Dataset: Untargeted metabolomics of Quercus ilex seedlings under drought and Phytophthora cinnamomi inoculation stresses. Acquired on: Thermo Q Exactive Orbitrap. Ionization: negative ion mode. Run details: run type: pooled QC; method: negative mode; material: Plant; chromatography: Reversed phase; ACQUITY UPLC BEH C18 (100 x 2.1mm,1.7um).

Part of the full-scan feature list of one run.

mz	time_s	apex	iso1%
615.1844	353	9.6e5	32
439.0665	353	7.4e5	20
431.1915	353	2.2e6	19
136.9911	353	1.7e6	-
447.1866	353	1.2e6	24
511.2398	353	1.1e6	27
381.1315	353	1.0e6	19
515.1737	353	9.2e5	20
547.2004	353	7.8e5	26
455.1765	353	5.9e6	18
459.1479	353	5.8e6	20
593.2077	353	3.0e6	30
523.1634	353	3.0e6	22
110.9756	353	2.8e6	-
637.2106	353	1.1e6	28
631.2395	353	1.1e6	39
661.1949	353	1.1e6	30
507.1862	353	8.5e5	31
481.1300	353	8.1e5	-
465.1143	353	7.5e5	-
413.1423	354	3.7e6	20
443.1317	354	3.1e6	20
569.2228	354	2.7e6	29
355.1480	354	8.3e6	15
241.1554	354	6.0e6	12
359.1342	354	8.1e5	-
577.2106	354	7.6e6	24
499.1954	354	1.7e6	23
561.1947	354	1.6e6	24
463.2176	354	1.6e6	26
527.2336	354	1.3e6	24
461.2387	354	1.0e6	26
131.0711	355	2.7e6	7
173.0816	355	2.2e6	9
555.2071	355	1.9e6	28
91.0035	355	7.0e6	-
545.1786	355	7.0e6	26
629.1136	355	4.7e6	34
611.2546	355	3.4e6	27
572.1976	355	1.4e6	27
607.2199	355	1.1e6	28
574.2240	355	9.0e5	23
555.1696	355	8.8e5	-
461.1636	355	4.4e6	20
577.1891	355	4.0e6	30
607.1784	355	3.5e6	32
743.1064	355	1.3e6	38
647.2335	355	8.0e5	31
461.2020	356	7.7e5	25
547.1775	356	2.5e6	-
539.2335	356	1.7e6	30
713.0958	356	6.0e6	31
473.1652	356	1.3e6	27
695.5062	356	9.9e5	43
547.0696	357	2.3e6	26
635.0799	357	1.6e6	35
697.0793	357	1.2e6	36
621.0848	357	1.2e6	36
501.0645	357	1.1e6	29
547.2380	357	1.0e6	31
391.1603	357	3.4e6	19
597.0876	357	8.5e5	34
435.2232	357	1.6e6	25
563.1945	357	1.0e6	25
593.2077	358	3.4e6	28
517.1892	358	3.5e6	-
372.2496	358	2.6e6	-
567.2075	358	1.6e6	33
440.2370	358	1.5e6	23
599.2333	358	1.3e6	32
207.0659	358	1.2e6	-
136.9911	358	1.0e6	-
661.1942	358	9.1e5	27
113.5553	358	8.3e5	-
112.4211	358	8.1e5	-
361.1498	358	1.9e6	-
589.2285	359	1.8e6	33
525.1600	359	7.6e5	28
603.2438	359	3.6e6	33
597.2755	359	3.0e6	31
467.1763	359	2.6e6	22
553.2282	359	8.1e5	-
521.1841	359	4.0e6	22
445.1684	359	3.7e6	-
625.2129	359	1.5e6	36
443.1683	359	1.0e6	-
505.1690	359	9.2e5	22
533.1266	360	2.4e6	26
113.9886	360	7.0e6	-
91.0035	360	6.0e6	-
419.1341	360	2.1e6	25
537.1602	360	8.8e5	28
583.1658	361	2.6e6	29
499.2009	361	7.6e5	24
473.1294	361	2.4e6	24
497.2234	361	7.9e5	26
511.2389	361	4.2e6	25
131.0710	361	1.5e6	-
173.0816	361	1.5e6	10
579.2267	361	1.3e6	30
493.2286	361	8.8e5	26
525.2179	361	8.0e5	25
423.2958	361	7.7e5	26
403.1603	362	1.3e6	19
417.1396	362	9.8e5	17
591.1499	362	4.4e6	35
471.1862	362	2.8e6	24
78.9589	362	2.2e6	-
539.1736	362	1.7e6	27
549.1004	362	5.7e6	31
319.1391	362	4.0e6	18
465.1183	362	1.2e6	29
471.0843	362	7.7e5	30
523.2385	363	4.7e6	27
431.1915	363	3.7e6	22
517.1894	363	3.4e6	24
537.2180	363	1.4e6	26
563.1934	363	1.1e6	24
579.1113	363	8.7e5	-
503.1398	363	3.2e6	23
345.1547	363	2.3e6	-
547.1787	363	1.8e6	29
551.2125	363	1.2e6	29
585.1769	363	8.3e5	18
499.1793	363	3.0e6	24
423.1501	364	4.6e6	20
423.1783	364	1.5e6	21
587.2335	364	8.9e5	36
447.0925	364	4.3e6	22
447.1865	364	3.2e6	25
519.1707	364	2.8e6	24
547.2383	364	2.4e6	31
485.1788	364	1.6e6	19
615.2255	364	8.9e5	32
587.1578	364	7.7e5	29
503.1765	364	1.7e6	-
511.1443	364	8.2e5	23
515.1748	365	8.6e5	21
523.2175	365	3.8e6	26
665.0902	365	2.0e6	36
375.1652	365	1.5e6	21
637.2105	365	1.0e6	39
665.2416	365	8.3e5	34
682.3474	365	8.3e5	46
600.3887	365	8.2e6	35
678.4045	365	7.2e6	34
662.3890	365	2.7e6	33
627.4075	365	2.0e6	36
635.2525	365	1.8e6	29
727.0905	365	1.6e6	37
696.3631	365	1.5e6	51
651.0956	365	1.4e6	34
361.1498	365	1.1e6	22
627.0981	365	7.9e5	44
676.3943	365	7.5e5	42
214.1445	366	1.9e6	13
393.1761	366	8.9e5	22
91.0035	366	6.8e6	-
643.1294	366	1.5e6	31
541.1738	366	1.1e6	30
537.2541	366	3.9e6	25
429.1757	367	3.9e6	22
413.1810	367	1.2e6	25
449.1085	367	9.5e5	25
521.2018	367	2.1e6	31
813.2963	367	1.6e6	44
635.1947	367	1.4e6	40
533.1055	368	1.6e6	22
603.2438	368	1.5e6	37
649.2493	368	1.2e6	36
551.2694	368	8.5e5	32
447.0562	368	8.2e6	22
605.1654	368	1.3e6	38
471.1056	368	1.3e6	30
441.1970	368	1.3e6	22
579.1108	368	7.6e5	36
495.2077	368	7.4e5	-
465.1184	368	1.6e6	26
615.2260	368	1.1e6	24
423.2960	368	9.5e5	33
541.1341	368	6.0e6	32
445.1684	368	3.6e6	22
130.9439	368	1.8e6	-
452.1190	368	8.4e5	23
425.1002	369	5.1e6	20
487.1004	369	2.6e6	20
457.1109	369	2.4e6	27
227.0704	369	2.0e6	14
429.1525	369	1.0e6	19
473.1658	369	3.1e6	23
403.1140	369	1.9e6	26
157.0867	369	1.6e6	-
569.2229	369	2.3e6	28
617.2229	369	1.6e6	40
225.0767	369	8.4e5	-
487.2153	370	3.2e6	27
343.1391	370	2.4e6	23
469.1930	370	2.1e6	27
403.1603	370	1.7e6	20
639.2045	370	9.6e5	38
669.1946	370	7.6e5	-
505.0982	370	4.8e6	25
537.1969	370	1.9e6	26
461.1447	370	1.5e6	30
421.2801	370	1.4e6	25
379.1969	370	1.1e6	19
563.2331	370	9.8e5	25
501.1426	370	8.9e5	42
461.2383	370	7.9e5	32
130.9438	370	2.5e6	-
467.1679	371	7.8e6	23
100.9334	371	3.7e6	-
461.2022	371	1.4e6	28
535.1554	371	9.1e5	22
91.0035	371	7.3e6	-
203.1286	371	4.9e6	12
503.1763	371	3.9e6	26
603.1840	371	2.8e6	32
432.1862	371	2.2e6	27
433.1133	371	9.8e5	25
507.1863	371	8.9e5	33
473.2015	371	8.8e5	32
507.2070	371	4.3e6	26
547.1999	371	2.3e6	26
541.1837	371	2.0e6	31
619.1997	372	6.4e6	30
497.1658	372	5.4e6	23
515.0795	372	2.6e6	24
533.1865	372	2.3e6	25
601.2123	372	2.2e6	31
545.0695	372	1.4e6	25
585.2168	372	1.4e6	31
449.1661	372	9.6e5	24
613.1188	373	4.2e6	35
485.1270	373	2.4e6	20
191.0347	373	2.4e6	12
561.0852	373	1.7e6	30
561.2160	373	1.3e6	34
493.2284	373	8.0e6	27
607.1998	373	2.7e6	33
575.1897	373	1.3e6	31
629.2442	373	1.0e6	29
637.1890	373	1.0e6	28
499.1815	373	7.5e5	30
808.5904	373	7.5e5	43
653.2053	373	4.2e6	34
857.3014	374	1.3e6	56
625.1189	374	1.1e6	36
529.2274	374	9.5e5	-
547.2386	374	5.9e6	27
615.2261	374	3.4e6	28
145.0867	374	1.8e6	-
697.1008	374	1.1e6	29
583.1083	374	5.5e6	29
503.1400	374	4.0e6	24
597.1816	374	3.2e6	30
387.0903	374	1.3e6	-
533.2226	374	1.1e6	31
501.2331	374	7.5e5	31
665.1690	375	1.9e6	30
403.1602	375	1.1e6	18
175.0245	375	8.0e5	-
463.1805	375	7.9e5	26
347.1704	375	3.3e6	17
519.1862	375	2.9e6	29
605.2417	375	1.6e6	30
395.1915	375	9.0e5	-
635.2312	375	8.7e5	41
461.1637	375	7.9e5	20
459.1292	376	1.4e6	23
249.0797	376	3.4e6	10
573.1214	376	1.1e6	28
591.0958	376	4.5e6	27
365.1809	376	1.3e6	25
575.0795	376	9.3e5	-
955.2135	376	8.4e5	49
433.1687	376	8.0e5	21
645.2755	376	8.0e5	37
555.2069	377	5.5e6	29
501.1951	377	2.7e6	22
545.0903	377	2.2e6	26
204.9461	377	2.0e6	10
434.2106	377	1.2e6	-
621.1063	377	1.1e6	33
431.1552	377	9.5e5	28
512.2026	377	9.1e5	35
461.2023	377	2.2e6	26
449.2023	377	2.0e6	24
491.0825	377	1.2e6	27
100.9334	378	4.0e6	-
429.1758	378	3.3e6	22
417.0821	378	2.9e6	22
112.9816	378	2.8e6	-
287.1495	378	1.3e6	16
439.2906	378	8.5e5	25
555.2233	378	2.5e6	30
563.2334	378	1.7e6	28
601.1528	378	8.8e5	29
343.1390	378	7.8e5	-
517.2277	379	1.1e6	30
505.1710	379	7.6e5	32
487.1603	379	9.0e5	32
263.1284	379	7.9e5	-
787.1716	379	4.3e6	39
557.2386	379	3.6e6	36
509.1840	379	1.5e6	23
423.2958	379	9.1e5	-
685.2318	379	8.0e5	45
617.2442	380	3.4e6	35
441.1971	380	3.0e6	21
745.2702	380	9.7e5	42
533.1265	380	8.6e5	39
527.2121	380	7.7e5	-
485.2007	380	3.9e6	25
419.1342	380	1.2e6	21
481.2070	380	7.7e5	33
417.2129	380	7.6e6	24
467.1682	380	1.5e6	20
361.1498	380	1.2e6	-
585.2167	380	9.2e5	31
551.2699	380	1.5e6	31
535.1810	380	8.0e5	26
241.1078	381	4.9e6	14
405.1672	381	2.1e6	21
517.1703	381	1.7e6	28
553.2283	381	1.6e6	27
102.9566	381	9.0e5	-
539.1548	381	7.4e5	30
232.9440	382	1.4e6	-
517.1904	382	1.1e6	30
569.2226	382	9.9e5	25
659.2347	382	8.7e5	-
583.3326	382	8.7e5	32
511.1807	382	1.4e6	23
158.9782	382	1.0e6	-
451.2184	382	9.1e5	25
509.1445	382	7.9e5	34
91.0035	382	6.9e6	-
461.0720	382	5.8e6	23
110.9756	382	3.6e6	-
375.1653	382	1.3e6	20
533.2227	382	1.2e6	26
197.9629	382	1.1e6	-
316.9472	382	7.5e5	-
384.9346	383	3.7e6	7
328.0245	383	2.4e6	13
633.2541	383	1.5e6	35
461.2023	383	1.2e6	24
805.2911	383	1.2e6	45
501.1607	383	1.2e6	26
229.0501	383	7.8e5	-
527.2334	383	3.6e6	27
599.2334	383	1.9e6	29
451.1392	383	1.5e6	27
395.1915	383	1.4e6	23
383.1317	383	1.2e6	20
481.2287	383	1.0e6	30
567.2648	383	8.0e5	27
549.2545	383	8.0e5	29
595.2212	383	7.7e5	29
583.2385	383	7.6e5	26
251.0896	383	2.1e6	15
512.2026	383	1.7e6	29
559.2176	383	9.9e5	31
463.1794	383	9.8e5	21
579.2034	383	8.1e5	24
639.2049	384	1.6e6	27
511.2396	384	9.5e5	27
655.2211	384	5.2e6	31
555.2068	384	4.2e6	32
387.1443	384	2.2e6	30
541.2280	384	1.6e6	-
501.1374	384	1.2e6	30
485.1270	384	9.7e5	25
219.0635	385	7.7e6	12
419.2281	385	4.2e6	19
287.0501	385	1.6e6	-
487.2156	385	1.5e6	27
401.0482	385	1.9e6	14
675.2856	385	1.8e6	37
645.2757	385	1.2e6	-
317.0401	385	1.0e6	-
575.1902	385	7.7e5	21
539.2126	386	7.2e6	27
525.2176	386	3.1e6	20
653.2058	386	1.8e6	32
485.3338	386	1.3e6	29
593.2053	386	8.7e5	26
209.0791	386	1.0e6	-
553.3211	386	7.6e5	33
315.0142	386	3.3e6	18
130.9439	386	2.7e6	-
145.0867	386	2.4e6	7
495.1866	386	1.8e6	30
433.2080	386	1.4e6	21
501.1950	386	7.8e5	25
437.1658	386	8.7e5	19
429.1758	387	5.5e6	24
775.2803	387	1.0e6	-
485.1998	387	8.0e6	23
